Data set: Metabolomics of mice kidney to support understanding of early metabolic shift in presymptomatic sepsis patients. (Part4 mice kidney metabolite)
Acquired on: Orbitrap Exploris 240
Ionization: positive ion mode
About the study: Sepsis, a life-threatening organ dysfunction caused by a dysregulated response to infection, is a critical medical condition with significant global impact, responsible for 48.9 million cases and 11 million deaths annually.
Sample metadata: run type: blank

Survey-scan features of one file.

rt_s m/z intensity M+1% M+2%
643 261.221 1.8e5 - -
643 401.338 1.6e5 - -
643 230.183 6.4e4 - -
643 257.248 6.4e4 - -
643 103.075 6.1e4 - -
644 705.437 2.7e5 90 -
644 689.525 1.1e5 - -
644 579.362 9.1e4 - -
644 365.303 6.1e4 - -
644 199.133 5.5e4 - -
644 144.983 6.9e4 - -
644 172.170 6.9e4 - -
644 225.185 6.8e4 - -
645 503.887 2.3e5 - -
645 645.499 1.7e5 - -
645 760.464 8.0e4 - -
645 85.101 6.8e4 - -
645 230.890 5.6e4 - -
646 683.424 4.1e5 83 -
646 609.881 7.7e4 - -
646 469.296 6.6e4 - -
646 440.869 8.1e4 - -
646 479.371 7.5e4 - -
646 183.174 6.8e4 - -
647 649.304 9.3e4 - -
647 285.298 8.0e4 - -
647 296.899 7.7e4 - -
647 269.211 7.3e4 - -
647 136.990 6.6e4 - -
647 350.947 6.5e4 - -
648 661.411 4.6e5 82 -
648 483.377 9.5e4 - -
648 336.260 7.2e4 - -
648 624.236 7.1e4 - -
648 502.840 7.1e4 - -
648 528.768 6.0e4 - -
648 446.802 6.0e4 - -
648 557.445 2.0e5 - -
648 151.112 1.0e5 - -
648 87.085 8.7e4 - -
648 246.178 8.0e4 - -
648 323.916 7.6e4 - -
648 144.066 7.2e4 - -
649 576.378 3.0e5 - -
649 504.389 1.7e5 - -
649 512.795 8.9e4 - -
649 359.243 6.4e4 - -
650 267.158 5.7e4 - -
650 716.516 1.2e5 - -
650 507.369 9.4e4 - -
650 792.591 8.0e4 - -
650 193.122 6.8e4 - -
650 163.075 6.8e4 - -
650 253.143 6.6e4 - -
650 88.039 5.9e4 - -
650 326.147 5.4e4 - -
651 369.429 1.0e5 - -
651 197.117 6.4e4 - -
651 106.086 6.2e4 - -
651 215.126 5.9e4 - -
652 358.308 1.1e5 - -
652 99.044 9.9e4 - -
652 103.050 6.8e4 - -
652 172.170 6.4e4 - -
652 790.582 6.1e4 - -
652 481.818 6.1e4 - -
652 424.363 3.4e5 - -
652 485.356 1.2e5 - -
652 89.071 6.0e4 - -
653 336.326 3.5e5 30 -
653 368.425 3.2e5 - -
653 281.247 1.6e5 - -
653 380.337 1.6e5 - -
653 463.343 1.5e5 - -
653 363.311 8.0e4 - -
653 267.268 8.0e4 - -
653 319.284 7.7e4 - -
653 267.231 7.6e4 - -
653 97.101 6.9e4 - -
653 313.178 7.8e4 - -
653 580.416 7.8e4 - -
653 291.195 7.5e4 - -
653 535.335 7.4e4 - -
653 315.134 6.9e4 - -
653 361.222 6.8e4 - -
653 372.319 6.4e4 - -
653 168.102 6.3e4 - -
653 196.126 6.2e4 - -
653 670.233 6.1e4 - -
654 441.330 1.4e5 - -
654 213.160 7.2e4 - -
654 139.075 6.9e4 - -
654 109.065 6.6e4 - -
654 514.789 6.4e4 - -
654 285.206 5.5e4 - -
655 291.232 1.0e5 - -
655 558.403 9.0e4 - -
655 702.537 8.1e4 - -
655 337.272 8.0e4 - -
655 98.079 7.4e4 - -
655 601.375 6.4e4 - -
655 282.204 6.4e4 - -
655 522.753 6.1e4 - -
655 193.159 6.0e4 - -
655 540.447 3.5e5 32 -
655 620.404 1.7e5 - -
655 125.032 9.7e4 - -
655 325.199 8.6e4 - -
656 246.243 6.4e4 - -
657 820.599 1.1e5 - -
657 327.078 7.5e4 - -
657 127.075 6.4e4 - -
657 257.248 6.1e4 - -
657 517.778 5.8e4 - -
658 399.359 4.5e5 34 -
658 584.438 2.4e5 43 -
658 421.341 9.6e4 - -
658 253.180 8.6e4 - -
658 133.961 5.6e4 - -
658 285.298 7.6e4 - -
658 600.697 7.3e4 - -
658 244.227 5.2e4 - -
659 776.574 1.9e5 58 -
659 468.290 1.2e5 - -
659 365.303 9.6e4 - -
659 249.206 7.6e4 - -
659 221.117 7.2e4 - -
659 467.302 6.1e4 - -
659 528.768 8.0e4 - -
659 70.073 6.6e4 - -
659 359.243 6.6e4 - -
659 150.112 6.1e4 - -
660 732.547 2.8e5 43 -
660 514.377 8.9e4 - -
660 109.065 7.4e4 - -
660 253.142 6.5e4 - -
661 584.472 1.9e5 - -
661 664.428 1.1e5 - -
661 469.296 1.1e5 - -
661 470.351 1.0e5 - -
661 492.364 9.9e4 - -
661 541.414 8.1e4 - -
661 198.185 7.8e4 - -
661 479.371 6.3e4 - -
661 688.521 4.7e5 33 -
661 237.221 1.6e5 - -
661 97.101 7.9e4 - -
661 277.214 7.8e4 - -
661 632.277 5.9e4 - -
662 255.232 4.0e5 - -
662 242.248 8.8e4 - -
663 694.496 1.5e5 - -
663 804.490 9.4e4 - -
663 467.875 9.2e4 - -
663 267.195 8.2e4 - -
663 207.159 6.5e4 - -
663 225.185 5.7e4 - -
663 485.306 3.8e5 28 -
663 952.578 2.6e5 45 -
663 564.359 8.7e4 - -
663 85.101 8.3e4 - -
663 206.089 7.8e4 - -
663 136.990 7.4e4 - -
664 507.794 2.7e5 - -
664 149.961 2.5e5 - -
664 496.385 2.0e5 - -
664 521.773 1.9e5 - -
664 481.818 1.8e5 - -
664 557.349 1.1e5 - -
664 461.363 1.1e5 - -
664 134.959 8.8e4 - -
664 281.912 8.4e4 - -
664 587.868 7.7e4 - -
664 639.398 7.4e4 - -
664 131.070 6.9e4 - -
664 369.384 6.2e4 - -
665 708.457 1.3e5 - -
665 716.516 1.2e5 - -
665 628.500 1.2e5 - -
665 167.034 8.4e4 - -
665 649.304 8.4e4 - -
665 908.552 2.8e5 66 -
665 286.274 8.6e4 - -
665 535.336 8.3e4 - -
665 496.340 8.2e4 - -
665 285.298 7.2e4 - -
665 135.117 7.2e4 - -
665 111.080 6.8e4 - -
665 440.268 6.6e4 - -
665 377.326 6.5e4 - -
666 672.490 1.9e5 - -
666 429.240 1.9e5 - -
666 422.327 1.3e5 - -
667 452.359 1.2e5 - -
667 463.293 1.1e5 - -
667 609.381 1.0e5 - -
667 113.132 7.5e4 - -
667 237.185 5.8e4 - -
667 196.126 5.7e4 - -
667 71.086 2.5e5 - -
667 312.363 1.7e5 - -
667 277.180 8.2e4 - -
667 123.055 8.0e4 - -
667 284.267 6.2e4 - -
667 193.970 6.1e4 - -
668 864.526 3.7e5 51 22
668 414.270 2.9e5 - -
668 358.368 1.7e5 - -
668 244.191 8.5e4 - -
668 137.096 8.1e4 - -
668 350.947 7.2e4 - -
668 207.174 6.3e4 - -
668 113.096 6.0e4 - -
669 528.768 7.6e4 - -
669 470.812 6.5e4 - -
669 628.464 2.2e5 34 -
669 70.065 9.1e4 - -
669 469.296 7.7e4 - -
669 746.563 7.6e4 - -
669 495.224 7.6e4 - -
670 665.460 1.2e5 - -
670 297.279 8.1e4 - -
670 792.591 7.8e4 - -
670 213.185 7.2e4 - -
670 70.073 7.0e4 - -
670 760.463 7.0e4 - -
670 684.204 6.9e4 - -
670 282.204 6.0e4 - -
671 820.500 4.7e5 47 -
671 306.300 8.5e4 - -
671 517.778 7.1e4 - -
671 292.285 3.0e5 - -
671 297.240 1.9e5 - -
671 512.316 1.5e5 - -
671 668.347 9.8e4 - -
671 267.231 9.8e4 - -
671 197.154 8.7e4 - -
671 631.393 8.5e4 - -
671 99.080 8.5e4 - -
671 440.869 7.5e4 - -
671 258.215 6.9e4 - -
671 300.290 5.7e4 - -
672 659.288 3.1e5 - -
672 637.305 2.6e5 41 -
672 513.322 1.1e5 - -
672 624.236 7.8e4 - -
673 776.474 4.0e5 57 -
673 675.262 1.5e5 - -
673 407.337 1.1e5 - -
673 389.306 9.6e4 - -
673 585.441 9.3e4 - -
673 215.126 7.4e4 - -
673 359.243 6.9e4 - -
673 580.783 5.6e4 - -
673 89.085 8.4e4 - -
673 347.126 7.7e4 - -
673 491.309 7.6e4 - -
673 109.065 7.1e4 - -
674 411.319 9.1e4 - -
674 187.097 8.3e4 - -
674 587.868 7.8e4 - -
674 163.075 7.7e4 - -
674 470.351 7.5e4 - -
674 291.195 5.8e4 - -
674 230.890 5.6e4 - -
675 540.411 2.7e5 - -
675 237.221 9.8e4 - -
675 492.364 9.5e4 - -
675 133.959 7.5e4 - -
675 415.211 7.2e4 - -
675 595.372 6.8e4 - -
675 361.222 6.3e4 - -
675 732.447 4.0e5 39 -
677 269.248 3.5e5 - -
677 309.240 1.2e5 - -
677 221.117 8.9e4 - -
677 296.899 8.7e4 - -
677 139.075 7.1e4 - -
677 716.437 6.6e4 - -
677 688.421 2.8e5 50 -
677 556.342 1.2e5 - -
677 315.253 9.4e4 - -
677 135.102 6.6e4 - -
678 557.348 1.1e5 - -
678 472.781 7.0e4 - -
678 359.243 6.6e4 - -
678 258.215 6.3e4 - -
678 339.251 6.1e4 - -
679 601.373 1.1e5 - -
679 448.337 1.0e5 - -
679 230.183 6.7e4 - -
679 644.395 2.5e5 55 -
679 280.264 2.0e5 - -
679 834.613 8.4e4 - -
679 113.096 6.6e4 - -
679 143.070 5.9e4 - -
680 600.368 1.6e5 58 -
680 426.325 9.7e4 56 -
680 111.080 7.4e4 - -
680 237.185 6.0e4 - -
681 349.238 1.6e5 - -
681 452.358 1.1e5 - -
681 507.794 9.2e4 - -
681 70.073 7.6e4 - -
681 267.268 7.1e4 - -
681 527.435 6.2e4 - -
681 195.101 6.0e4 - -
681 543.842 7.0e4 - -
681 144.983 6.0e4 - -
681 483.409 6.0e4 - -
682 183.138 6.6e4 - -
682 478.368 5.8e4 - -
682 404.311 8.9e4 - -
682 477.301 8.0e4 - -
682 157.084 6.5e4 - -
682 760.463 5.8e4 - -
683 790.588 1.5e5 53 52
684 289.274 2.1e5 - -
684 109.065 9.6e4 - -
684 491.309 9.5e4 - -
684 257.190 9.0e4 - -
684 287.149 8.5e4 - -
684 127.112 6.8e4 - -
684 702.414 6.7e4 - -
684 197.117 6.5e4 - -
684 369.384 6.4e4 - -
684 632.277 6.3e4 - -
684 88.022 5.9e4 - -
684 608.386 5.7e4 - -
685 746.563 3.0e5 40 -
685 127.075 6.9e4 - -
685 135.102 6.2e4 - -
686 139.112 7.7e4 - -
686 695.500 6.4e4 - -
686 467.301 6.2e4 - -
686 702.537 4.2e5 37 -
686 700.265 1.1e5 - -
686 249.206 8.0e4 - -
686 521.829 7.8e4 - -
686 197.153 7.4e4 - -
686 343.296 6.8e4 - -
686 215.126 6.4e4 - -
686 230.890 5.0e4 - -
687 150.112 8.0e4 - -
687 528.768 7.5e4 - -
687 365.303 6.2e4 - -
688 269.211 8.3e4 - -
688 121.101 9.3e4 - -
688 402.358 7.2e4 - -
688 532.710 6.9e4 - -
688 103.050 6.2e4 - -
689 554.410 1.7e5 - -
689 134.959 8.8e4 - -
689 565.855 7.2e4 - -
689 834.612 6.9e4 - -
689 225.185 6.3e4 - -
689 804.489 5.7e4 - -
690 684.297 1.3e5 - -
690 434.852 8.1e4 - -
690 569.383 7.5e4 - -
690 111.080 7.9e4 - -
690 472.781 7.2e4 - -
690 99.080 6.8e4 - -
690 514.419 6.4e4 - -
690 97.101 6.0e4 - -
691 734.570 1.5e5 - -
691 244.191 7.0e4 - -
691 121.954 6.6e4 - -
691 143.070 6.5e4 - -
692 548.452 2.2e5 - -
692 86.060 8.3e4 - -
692 267.195 8.3e4 - -
692 154.123 7.0e4 - -
692 551.346 1.1e5 - -
692 481.817 8.1e4 - -
692 327.078 8.1e4 - -
692 280.264 5.5e4 - -
693 704.579 1.1e5 - -
693 747.567 8.8e4 - -
693 470.812 7.1e4 - -
694 209.190 8.5e4 - -
694 123.055 8.2e4 - -
694 549.456 8.2e4 - -
694 282.204 7.3e4 - -
694 331.889 6.4e4 - -
694 477.301 8.5e4 - -
694 347.125 7.3e4 - -
694 187.133 6.3e4 - -
695 315.134 7.1e4 - -
695 230.890 6.6e4 - -
696 213.160 7.7e4 - -
696 183.138 7.0e4 - -
696 295.225 6.6e4 - -
696 131.070 5.9e4 - -
696 426.324 9.1e4 - -
696 172.170 6.8e4 - -
696 571.430 6.3e4 - -
697 163.075 6.7e4 - -
697 184.133 6.3e4 - -
698 491.309 9.5e4 - -
